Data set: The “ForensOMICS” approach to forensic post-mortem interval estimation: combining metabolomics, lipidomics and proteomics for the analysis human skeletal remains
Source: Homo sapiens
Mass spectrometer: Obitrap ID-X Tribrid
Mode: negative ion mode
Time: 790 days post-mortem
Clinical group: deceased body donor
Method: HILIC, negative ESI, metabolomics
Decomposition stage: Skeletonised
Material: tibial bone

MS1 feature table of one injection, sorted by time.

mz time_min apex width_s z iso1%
509.455 6.79 1.2e5 7 1 40
828.573 6.79 4.8e4 5 1 79
955.814 6.79 3.1e4 3 1 57
919.597 6.79 2.4e4 22 - -
730.491 6.79 2.3e4 5 1 70
584.487 6.80 6.3e4 5 1 54
1086.215 6.80 3.5e4 8 - -
684.501 6.80 2.8e4 5 - -
606.484 6.81 1.0e5 6 1 33
739.548 6.81 4.2e4 5 1 64
879.537 6.81 3.5e4 6 - -
633.503 6.81 3.3e4 6 1 47
1021.526 6.81 3.2e4 6 1 64
689.553 6.81 3.1e4 7 - -
673.479 6.82 1.2e5 15 1 40
885.552 6.82 1.1e5 6 1 47
734.531 6.82 8.1e4 5 1 49
812.547 6.82 4.5e4 5 1 75
880.537 6.82 3.3e4 5 - -
720.519 6.82 3.3e4 6 - -
947.521 6.82 2.3e4 5 1 79
981.830 6.83 6.6e4 5 - -
953.540 6.83 5.6e4 6 1 47
1085.215 6.83 3.9e4 6 - -
1087.214 6.83 3.5e4 12 - -
665.428 6.84 3.4e4 6 1 52
807.537 6.84 2.8e4 5 - -
766.544 6.85 4.9e4 6 1 50
624.518 6.85 2.6e4 6 - -
807.423 6.86 3.7e4 7 1 56
603.458 6.87 7.9e4 6 1 43
867.744 6.87 6.6e4 6 1 72
671.446 6.87 6.6e4 5 1 40
982.833 6.87 5.8e4 5 1 43
835.612 6.87 5.7e4 8 - -
616.411 6.87 5.2e4 5 1 33
614.413 6.87 4.2e4 5 1 54
1071.966 6.87 4.0e4 3 - -
1070.965 6.87 3.7e4 3 - -
940.786 6.87 3.4e4 5 - -
646.470 6.87 3.2e4 5 - -
834.607 6.87 2.9e4 5 - -
741.466 6.87 2.8e4 13 - -
534.486 6.87 5.4e4 4 - -
692.475 6.87 5.2e4 6 1 44
593.469 6.87 4.4e4 6 - -
1105.958 6.87 3.7e4 3 1 61
801.403 6.87 3.1e4 7 - -
875.408 6.87 2.9e4 5 - -
563.429 6.90 9.1e4 6 1 37
845.414 6.90 4.2e4 5 - -
714.504 6.90 3.4e4 6 - -
753.422 6.91 5.6e4 5 1 54
656.436 6.91 3.6e4 4 - -
767.481 6.91 3.2e4 10 - -
706.816 6.91 2.5e4 5 - -
629.416 6.92 5.9e4 5 1 41
387.095 6.92 4.0e4 6 - -
707.433 6.92 3.3e4 4 - -
561.345 6.92 2.8e4 35 - -
1064.260 6.93 4.5e4 5 1 89
798.570 6.93 2.8e4 5 1 79
1094.236 6.94 1.0e5 6 - -
1096.236 6.94 5.5e4 6 1 78
965.540 6.94 2.6e4 6 - -
829.566 6.96 1.2e5 6 1 50
608.443 6.96 8.5e4 5 1 39
897.552 6.96 4.8e4 6 - -
1166.238 6.96 2.7e4 5 - -
1093.235 6.97 1.1e5 6 - -
1095.235 6.97 8.6e4 6 - -
635.462 6.97 6.6e4 6 - -
1130.261 6.97 4.6e4 4 1 98
1129.259 6.97 3.4e4 6 - -
651.554 6.97 3.2e4 5 1 61
1167.235 6.97 3.2e4 4 1 65
1048.235 6.97 2.5e4 4 - -
519.405 6.97 2.3e4 8 - -
439.282 6.98 8.7e4 8 - -
798.424 6.98 3.2e4 34 - -
898.556 6.99 2.7e4 5 - -
721.409 7.00 3.5e4 25 - -
630.477 7.00 3.5e4 5 - -
510.348 7.00 2.6e4 15 - -
697.461 7.01 5.9e4 6 1 54
893.760 7.01 5.7e4 5 1 53
691.444 7.01 3.8e4 6 1 50
965.799 7.01 3.4e4 4 1 61
833.437 7.01 2.6e4 5 - -
799.427 7.01 2.6e4 32 - -
919.548 7.01 2.5e4 5 - -
860.622 7.01 2.5e4 6 - -
827.417 7.01 2.4e4 8 - -
886.459 7.02 3.0e4 31 - -
846.413 7.02 2.4e4 8 - -
629.474 7.04 8.5e4 5 - -
702.505 7.04 4.2e4 6 1 43
762.455 7.04 3.5e4 11 - -
759.431 7.04 2.9e4 5 - -
775.593 7.04 2.9e4 7 - -
765.450 7.04 2.5e4 6 - -
919.597 7.04 2.5e4 8 - -
440.284 7.04 2.4e4 7 - -
772.374 7.05 1.1e5 9 - -
844.412 7.05 5.0e4 9 - -
887.461 7.05 3.2e4 9 - -
605.334 7.06 6.8e4 35 - -
635.502 7.06 2.5e4 6 - -
564.497 7.06 2.3e4 6 - -
439.352 7.07 5.7e4 3 - -
773.375 7.08 7.3e4 10 - -
730.327 7.08 7.1e4 8 - -
1177.264 7.08 5.3e4 5 1 67
1175.265 7.08 5.3e4 5 - -
622.459 7.08 5.0e4 6 - -
720.485 7.08 3.4e4 5 - -
610.502 7.09 1.3e5 6 1 40
670.469 7.09 3.3e4 6 - -
904.615 7.10 3.3e4 5 - -
770.796 7.10 2.5e4 3 - -
600.474 7.11 9.2e4 6 1 54
627.492 7.11 5.5e4 6 - -
1176.265 7.11 4.8e4 6 - -
698.410 7.11 2.7e4 11 - -
633.521 7.11 2.6e4 2 - -
573.482 7.12 1.2e5 4 1 36
681.505 7.12 1.2e5 5 1 44
623.498 7.12 1.1e5 5 1 32
485.271 7.12 1.1e5 5 1 36
585.483 7.12 7.8e4 3 1 38
511.174 7.12 7.6e4 12 - -
643.549 7.12 6.6e4 5 1 49
559.305 7.12 6.3e4 7 - -
709.528 7.12 4.0e4 5 - -
397.087 7.12 3.8e4 7 - -
422.111 7.12 3.6e4 11 - -
560.461 7.12 3.6e4 5 - -
460.308 7.12 3.4e4 5 - -
755.543 7.12 3.2e4 7 - -
920.708 7.12 3.2e4 16 - -
625.448 7.12 3.0e4 5 - -
858.574 7.12 2.9e4 5 - -
746.461 7.12 2.9e4 3 - -
660.539 7.12 2.8e4 3 - -
369.084 7.12 2.8e4 11 - -
638.829 7.12 2.7e4 9 - -
489.342 7.12 2.5e4 49 - -
660.399 7.13 1.2e5 11 - -
688.389 7.13 1.0e5 38 1 59
558.463 7.13 8.9e4 5 - -
445.220 7.13 8.3e4 5 1 21
510.879 7.13 8.3e4 79 - -
534.282 7.13 8.1e4 6 1 31
578.866 7.13 7.8e4 14 - -
531.371 7.13 7.1e4 15 1 30
519.388 7.13 6.7e4 20 1 38
380.271 7.13 5.4e4 12 1 30
656.823 7.13 5.4e4 8 - -
644.379 7.13 5.2e4 12 - -
536.197 7.13 4.9e4 8 - -
687.430 7.13 4.7e4 14 - -
477.268 7.13 4.6e4 5 - -
377.243 7.13 4.6e4 39 - -
384.873 7.13 4.4e4 62 - -
718.364 7.13 4.3e4 6 - -
494.150 7.13 4.3e4 10 - -
452.860 7.13 4.0e4 19 - -
841.563 7.13 3.9e4 6 - -
377.248 7.13 3.9e4 3 - -
792.794 7.13 3.8e4 15 - -
472.239 7.13 3.8e4 5 - -
468.895 7.13 3.7e4 6 - -
491.248 7.13 3.7e4 17 1 37
444.889 7.13 3.3e4 12 - -
972.659 7.13 3.3e4 6 - -
808.424 7.13 3.2e4 7 - -
634.343 7.13 3.2e4 11 - -
477.342 7.13 3.2e4 15 - -
568.836 7.13 3.2e4 6 - -
611.381 7.13 3.2e4 15 - -
532.864 7.13 2.8e4 21 - -
606.427 7.13 2.8e4 3 - -
702.808 7.13 2.7e4 20 - -
583.882 7.13 2.5e4 6 - -
724.599 7.13 2.5e4 5 - -
560.884 7.13 2.5e4 40 - -
650.806 7.13 2.5e4 12 - -
477.156 7.13 2.5e4 9 - -
446.261 7.13 2.4e4 8 - -
825.439 7.13 2.3e4 5 - -
616.456 7.14 8.4e4 5 1 42
527.288 7.14 7.9e4 8 1 39
600.373 7.14 7.0e4 13 1 50
390.890 7.14 5.4e4 20 - -
823.614 7.14 4.3e4 4 - -
377.299 7.14 4.2e4 89 - -
599.327 7.14 4.0e4 13 1 51
759.521 7.14 3.8e4 14 1 67
724.809 7.14 3.8e4 5 - -
556.878 7.14 3.5e4 8 - -
